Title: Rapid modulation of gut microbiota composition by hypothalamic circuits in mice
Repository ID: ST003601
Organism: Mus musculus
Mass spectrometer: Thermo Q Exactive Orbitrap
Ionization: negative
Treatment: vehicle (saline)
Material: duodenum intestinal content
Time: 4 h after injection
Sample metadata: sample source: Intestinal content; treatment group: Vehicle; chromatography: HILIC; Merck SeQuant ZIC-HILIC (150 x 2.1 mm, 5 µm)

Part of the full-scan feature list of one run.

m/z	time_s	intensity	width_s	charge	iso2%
274.1042	771	2.3e5	13	-	-
91.0257	771	1.4e5	36	-	-
133.0105	771	1.1e5	42	-	-
133.0205	771	1.1e5	33	-	-
267.9526	771	6.4e4	36	-	-
453.2860	771	3.9e4	68	-	-
190.0191	771	3.7e4	32	-	-
159.9664	774	8.5e5	16	-	-
173.0101	774	8.0e5	87	1	-
164.9581	774	7.9e5	32	-	-
132.8692	774	4.9e5	39	-	-
292.9233	774	4.1e5	10	-	-
216.9290	774	4.0e5	23	-	-
91.0274	774	3.9e5	49	-	-
176.9369	774	3.1e5	13	-	-
174.9479	774	3.1e5	23	-	-
314.9054	774	2.7e5	13	-	-
71.0139	774	2.3e5	84	-	-
207.0154	774	1.6e5	16	-	-
78.9594	774	1.5e5	32	-	-
230.9914	774	1.4e5	10	-	-
336.8876	774	1.2e5	19	-	-
133.0105	774	1.2e5	23	-	-
412.8827	774	1.2e5	10	-	-
132.9476	774	1.1e5	26	-	-
88.9886	774	8.8e4	16	-	-
434.8641	774	8.5e4	16	-	-
254.9134	774	7.3e4	16	-	-
191.0206	774	6.8e4	32	-	-
198.9185	774	6.5e4	19	-	-
196.8952	774	6.3e4	26	-	-
186.9348	774	5.8e4	29	-	-
230.0073	774	5.8e4	19	-	-
126.0210	774	4.8e4	84	-	-
173.9818	774	4.5e4	23	-	-
187.0022	774	3.7e4	16	-	-
124.9562	774	2.5e4	16	-	-
175.0733	778	3.5e5	13	-	-
187.9427	778	2.3e5	39	-	-
232.9317	778	2.1e5	39	1	-
284.9158	778	1.3e5	19	-	-
301.1306	778	1.3e5	13	-	-
303.0602	778	1.2e5	10	-	-
229.9376	778	1.0e5	42	-	-
96.0100	778	7.5e4	87	-	-
124.9853	778	5.2e4	23	-	-
69.0095	778	5.0e4	39	-	-
238.0208	778	4.4e4	19	-	-
107.9952	778	4.3e4	29	-	-
168.9823	778	4.1e4	39	-	-
232.9028	778	3.8e4	19	-	-
126.9063	778	3.5e4	26	-	-
144.0427	778	2.3e4	23	-	-
205.0836	781	8.4e5	19	1	-
216.0995	781	4.4e5	13	-	-
175.0258	781	2.9e5	36	-	-
103.0048	781	6.8e4	205	-	-
233.9303	781	6.6e4	45	-	-
249.9424	781	5.5e4	42	-	-
283.2642	781	4.7e4	61	-	-
161.0104	781	3.6e4	26	-	-
390.8705	781	3.6e4	36	-	-
308.0988	781	3.0e4	45	-	-
134.9448	781	2.6e4	13	-	-
131.0475	784	5.6e5	16	-	-
115.0050	784	4.8e5	74	-	-
90.9817	784	3.8e5	19	-	-
91.0284	784	3.5e5	19	-	-
233.0783	784	3.2e5	13	-	-
134.8664	784	2.3e5	39	-	-
276.1202	784	2.1e5	13	-	-
181.9483	784	1.8e5	32	-	-
182.9975	784	1.2e5	135	-	-
136.8644	784	1.1e5	39	-	-
133.0210	784	1.1e5	29	-	-
327.2332	784	9.5e4	90	-	-
91.0167	784	7.4e4	23	-	-
371.2666	784	6.9e4	26	-	-
413.1793	784	6.5e4	16	-	-
255.0295	784	4.9e4	26	-	-
279.9241	784	4.5e4	23	-	-
249.9349	784	3.7e4	19	-	-
118.9054	784	3.5e4	23	-	-
311.2232	784	3.4e4	51	-	-
132.9746	784	2.6e4	23	-	-
68.9958	787	3.7e5	26	-	-
399.2754	787	2.8e5	157	1	-
169.0517	787	1.3e5	87	-	-
157.9774	787	9.8e4	26	-	-
229.0057	787	8.8e4	71	-	-
437.2519	787	8.4e4	23	-	-
363.1522	787	7.4e4	13	-	-
401.2914	787	5.2e4	192	-	-
159.9731	787	5.1e4	29	-	-
189.9325	787	4.9e4	61	-	-
73.0297	787	4.1e4	93	-	-
300.9317	787	3.9e4	16	-	-
178.9783	787	3.8e4	16	-	-
121.0056	787	3.7e4	132	-	-
249.9221	787	3.7e4	29	-	-
188.9339	787	3.6e4	35	-	-
208.9628	787	3.2e4	26	-	-
72.0092	787	3.1e4	35	-	-
248.9222	790	2.9e5	29	-	-
235.9539	790	1.7e5	26	-	-
232.9446	790	1.6e5	32	-	-
268.0784	790	1.3e5	16	-	-
254.0154	790	1.1e5	32	-	-
203.9373	790	8.0e4	138	-	-
246.1096	794	4.8e5	13	-	-
90.9806	794	3.6e5	38	-	-
129.9771	794	2.0e5	26	-	-
202.0842	794	1.8e5	13	-	-
119.9483	794	9.2e4	16	-	-
154.9294	794	9.1e4	29	-	-
130.9586	794	7.8e4	26	-	-
217.9924	794	5.6e4	19	-	-
246.9879	794	5.0e4	36	-	-
187.8618	794	4.5e4	13	-	-
174.0030	794	4.5e4	13	-	-
174.9569	794	4.2e4	13	-	-
267.1460	797	6.4e5	13	-	-
116.9300	797	8.7e4	32	-	-
102.9578	797	6.7e4	19	-	-
306.1309	797	5.7e4	19	-	-
221.9034	797	5.5e4	26	-	-
91.9910	797	5.4e4	45	-	-
159.0675	797	5.1e4	164	-	-
162.8404	797	4.2e4	16	-	-
189.8587	797	3.0e4	13	-	-
538.2988	800	1.8e5	13	-	-
160.0627	800	5.3e4	52	-	-
220.9630	800	2.9e4	67	-	-
178.0520	803	4.5e4	29	-	-
237.0620	803	2.9e4	22	-	-
292.0721	807	3.8e5	16	-	-
370.0888	807	3.7e5	19	1	-
354.0728	807	2.9e5	16	-	-
319.0911	807	2.9e5	19	-	-
242.0728	807	1.9e5	13	-	-
294.0695	807	1.2e5	16	-	-
627.1930	807	1.1e5	13	-	-
92.0351	807	5.7e4	90	-	-
467.3018	807	5.1e4	121	-	-
78.9571	807	4.8e4	13	-	-
310.9322	807	4.5e4	35	-	-
187.0732	807	2.9e4	29	-	-
273.0201	810	6.7e5	22	1	-
333.0596	810	1.8e5	32	-	-
78.9583	810	1.5e5	13	-	-
90.9945	810	1.4e5	70	-	-
255.0101	810	1.2e5	22	-	-
62.1358	810	9.7e4	10	-	-
174.0998	810	5.8e4	54	-	-
127.0527	810	4.0e4	61	-	-
280.2364	810	3.5e4	26	-	-
450.2860	810	3.5e4	74	-	-
91.0274	813	4.4e5	25	-	-
386.0336	813	2.5e5	13	-	-
130.0407	813	4.7e4	26	-	-
161.0579	816	5.6e5	10	-	-
138.9861	816	9.0e4	16	-	-
222.0270	816	4.0e4	71	-	-
215.1406	816	3.9e4	29	-	-
262.1043	819	2.2e5	13	-	-
187.9426	819	1.9e5	54	-	-
232.9317	819	1.8e5	51	-	-
288.0837	819	1.4e5	25	-	-
303.1309	819	7.8e4	10	-	-
160.0626	819	3.1e4	16	-	-
606.0742	822	7.4e5	16	1	-
96.9704	822	6.7e5	58	-	-
68.9958	822	3.8e5	38	-	-
248.9220	822	2.9e5	51	1	-
628.0583	822	1.3e5	13	-	-
229.0047	822	1.2e5	70	-	-
159.9663	822	1.1e5	48	-	-
267.9527	822	5.0e4	51	-	-
156.0064	822	3.1e4	61	-	-
259.1046	826	5.3e5	16	-	-
218.0788	826	4.8e5	13	-	-
175.0258	826	2.6e5	51	-	-
322.0448	826	2.4e5	16	-	-
182.9829	826	1.6e5	16	-	-
194.9471	826	4.5e4	45	-	-
82.9546	826	4.5e4	45	-	-
174.0136	826	3.3e4	48	-	-
90.9112	826	2.9e4	22	-	-
183.0555	826	2.9e4	51	-	-
62.9854	826	2.2e4	29	-	-
86.0001	829	2.8e5	58	-	-
140.0132	829	2.1e5	54	-	-
88.0412	829	1.4e5	16	-	-
116.0730	829	1.1e5	16	-	-
229.9375	829	9.7e4	58	-	-
135.9722	829	6.6e4	48	-	-
154.9294	829	5.9e4	48	-	-
221.9033	829	4.7e4	48	-	-
174.9478	829	3.2e4	48	-	-
214.0491	829	2.8e4	16	-	-
113.0564	832	2.3e5	186	-	-
435.2364	832	9.6e4	13	-	-
232.9447	832	8.5e4	45	-	-
96.0099	832	6.7e4	42	-	-
240.9109	832	4.4e4	45	-	-
188.9338	832	4.4e4	19	-	-
61.9899	832	2.7e4	19	-	-
232.0942	835	7.3e5	13	-	-
90.9810	835	4.1e5	51	-	-
132.8691	835	3.7e5	58	-	-
91.0286	835	2.7e5	19	-	-
134.8663	835	2.1e5	58	-	-
169.0516	835	1.4e5	54	-	-
188.0686	835	1.3e5	13	-	-
130.9586	835	8.1e4	48	-	-
258.9156	835	6.2e4	45	-	-
246.9878	835	5.1e4	51	-	-
114.9911	835	4.6e4	38	-	-
116.9085	835	4.2e4	26	-	-
144.9930	835	4.1e4	51	-	-
162.9835	835	3.9e4	48	-	-
208.0000	835	3.7e4	22	-	-
181.0727	835	3.2e4	35	-	-
145.0882	835	3.1e4	32	-	-
159.0616	835	3.1e4	99	-	-
124.0086	835	2.8e4	42	-	-
292.1150	838	2.2e5	16	-	-
254.0154	838	8.9e4	48	-	-
423.2755	838	8.3e4	70	-	-
118.9053	838	5.9e4	42	-	-
233.9360	838	5.1e4	51	-	-
194.9250	838	4.0e4	54	-	-
142.9993	838	2.8e4	19	-	-
155.0474	842	2.5e5	86	-	-
164.9581	842	2.5e5	51	-	-
245.0892	842	1.8e5	16	-	-
157.0129	842	1.5e5	45	-	-
180.9740	842	1.5e5	48	-	-
66.0098	842	1.1e5	45	-	-
248.0777	842	7.9e4	61	-	-
417.1746	842	5.5e4	13	-	-
88.0045	842	4.8e4	29	-	-
316.9482	842	3.2e4	26	-	-
157.0517	842	2.6e4	32	-	-
199.0729	842	2.4e4	38	-	-
235.9539	845	2.8e5	42	-	-
119.9483	845	1.8e5	45	-	-
218.9646	845	1.5e5	54	-	-
157.9773	845	1.2e5	48	-	-
217.9923	845	1.1e5	45	-	-
208.9352	845	9.0e4	38	-	-
140.0366	845	7.2e4	29	-	-
349.1371	845	6.0e4	29	-	-
558.0655	845	5.4e4	19	-	-
107.9951	845	5.3e4	45	-	-
237.9505	845	5.0e4	32	-	-
162.9412	845	4.0e4	35	-	-
147.9642	845	3.3e4	29	-	-
190.0190	845	2.9e4	29	-	-
377.1318	848	2.5e5	16	-	-
357.2511	848	1.1e5	13	-	-
181.9482	848	9.4e4	48	-	-
121.9453	848	5.7e4	38	-	-
139.0049	848	5.2e4	83	-	-
69.0094	848	4.5e4	48	-	-
73.0297	848	4.2e4	83	-	-
78.9591	848	4.2e4	38	-	-
159.8798	848	4.2e4	32	-	-
145.0154	848	4.1e4	32	-	-
207.9191	848	3.9e4	38	-	-
178.9782	848	3.5e4	45	-	-
173.0830	848	3.5e4	19	-	-
277.1227	848	3.1e4	45	-	-
323.0288	848	3.1e4	38	-	-
68.9958	851	3.9e5	22	-	-
218.0788	851	3.1e5	16	-	-
182.9863	851	2.8e5	51	-	-
116.0367	851	2.6e5	19	-	-
144.0314	851	2.0e5	16	-	-
126.0321	851	1.0e5	48	-	-
182.9808	851	9.4e4	54	-	-
313.2386	851	8.9e4	74	-	-
125.0258	851	8.5e4	29	-	-
187.0986	851	7.6e4	70	-	-
197.9639	851	7.3e4	42	-	-
165.0567	851	6.3e4	19	-	-
156.0677	851	6.2e4	83	-	-
190.0552	851	5.5e4	16	-	-
229.1559	851	5.0e4	93	-	-
185.0575	851	4.5e4	19	-	-
160.0627	851	4.0e4	26	-	-
213.1250	851	3.9e4	19	-	-
129.0326	851	3.8e4	57	-	-
236.0053	851	3.7e4	48	-	-
255.0294	851	3.1e4	19	-	-
91.0279	854	2.6e5	10	-	-
565.0483	854	8.3e4	13	-	-
214.8806	854	8.1e4	38	-	-
114.0208	854	4.3e4	45	-	-
137.0467	854	4.2e4	105	-	-
376.1479	854	3.5e4	26	-	-
236.9536	854	3.1e4	29	-	-
160.8431	858	3.2e5	32	-	-
112.9386	858	2.3e5	16	-	-
164.8372	858	9.7e4	26	-	-
368.1940	858	8.0e4	19	-	-
248.9605	858	7.1e4	38	-	-
142.9830	858	6.5e4	45	-	-
63.9926	858	6.5e4	45	-	-
116.9299	858	5.7e4	48	-	-
238.0208	858	4.6e4	16	-	-
148.9712	858	3.8e4	38	-	-
210.9322	858	3.6e4	38	-	-
181.9388	858	3.6e4	29	-	-
90.9818	861	4.3e5	26	-	-
129.9770	861	3.8e5	51	-	-
187.8618	861	3.0e5	29	-	-
162.8402	861	2.6e5	38	-	-
172.9588	861	1.1e5	48	-	-
102.9578	861	9.7e4	45	-	-
174.0029	861	9.2e4	48	-	-
146.9246	861	4.7e4	67	-	-
180.9007	861	4.7e4	38	-	-
226.9968	861	4.4e4	48	-	-
182.9228	861	2.4e4	54	-	-
267.1459	864	2.9e5	13	-	-
338.1834	864	1.3e5	13	-	-
192.9296	864	1.2e5	58	-	-
229.0060	864	7.7e4	77	-	-
113.0500	864	7.2e4	96	-	-
153.0317	864	4.6e4	67	-	-
91.0277	867	3.8e5	58	-	-
285.1024	867	1.7e5	13	-	-
182.9978	867	1.2e5	138	-	-
92.0107	867	8.8e4	99	-	-
164.0293	867	2.9e4	29	-	-
158.0582	870	5.0e5	225	-	-
135.0197	870	1.0e5	42	-	-
255.0098	870	7.4e4	45	-	-
133.0203	870	6.9e4	32	-	-
306.0416	870	3.7e4	35	-	-
274.0232	870	3.6e4	29	-	-
373.9951	870	3.6e4	32	-	-
156.0033	870	3.2e4	22	-	-
594.1963	874	3.4e5	16	-	-
274.0696	874	2.9e5	16	-	-
218.0360	874	2.1e5	32	-	-
229.0620	874	1.2e5	13	-	-
280.0355	874	9.7e4	32	-	-
220.0330	874	8.2e4	29	-	-
272.0902	874	5.7e4	35	-	-
662.1847	874	4.4e4	19	-	-
401.1017	874	4.0e4	22	-	-
312.0252	874	3.3e4	29	-	-
122.9866	877	2.6e5	19	-	-
78.9583	877	1.0e5	13	-	-
78.9591	877	7.3e4	16	-	-
670.8158	877	5.5e4	19	-	-
126.0210	880	5.7e4	118	-	-
168.0369	880	5.3e4	19	-	-
271.2276	880	3.7e4	51	-	-
564.5003	880	2.5e4	32	-	-
154.0157	880	2.4e4	80	-	-
228.0744	883	1.1e5	22	-	-
72.9933	883	7.7e4	99	-	-
428.1205	883	6.4e4	22	-	-
296.9815	886	6.7e4	35	-	-
507.1181	886	4.8e4	22	-	-
451.2712	886	2.2e4	22	-	-
245.0544	890	2.9e5	38	-	-
267.1461	890	2.8e5	16	-	-
296.0517	890	2.2e5	32	-	-
229.0059	890	7.1e4	26	-	-
364.0392	890	5.2e4	29	-	-
306.0766	890	5.1e4	142	-	-
310.9319	890	4.6e4	80	-	-
312.9289	890	3.3e4	29	-	-
183.0555	890	2.6e4	71	-	-
174.0136	890	2.5e4	22	-	-
253.1307	893	2.1e5	13	-	-
320.1732	893	9.4e4	13	-	-
313.0419	893	5.0e4	19	-	-
329.2196	893	4.7e4	58	-	-
114.9911	893	4.5e4	68	-	-
134.0009	893	4.3e4	84	-	-
120.0138	893	4.1e4	54	-	-
91.0974	893	3.5e4	45	-	-
146.9672	896	6.1e5	13	-	-
182.9863	896	3.2e5	35	-	-
372.2255	896	1.0e5	13	-	-
182.9803	896	8.5e4	32	-	-
84.9437	896	3.8e4	45	-	-
393.2140	899	1.2e5	13	-	-
90.9117	899	3.6e4	42	-	-
171.0674	899	2.4e4	35	-	-
280.0260	902	2.6e5	23	-	-
216.9099	906	5.5e5	13	-	-
174.9384	906	3.1e5	10	-	-
98.9569	906	2.9e5	13	-	-
102.0206	906	2.8e5	13	-	-
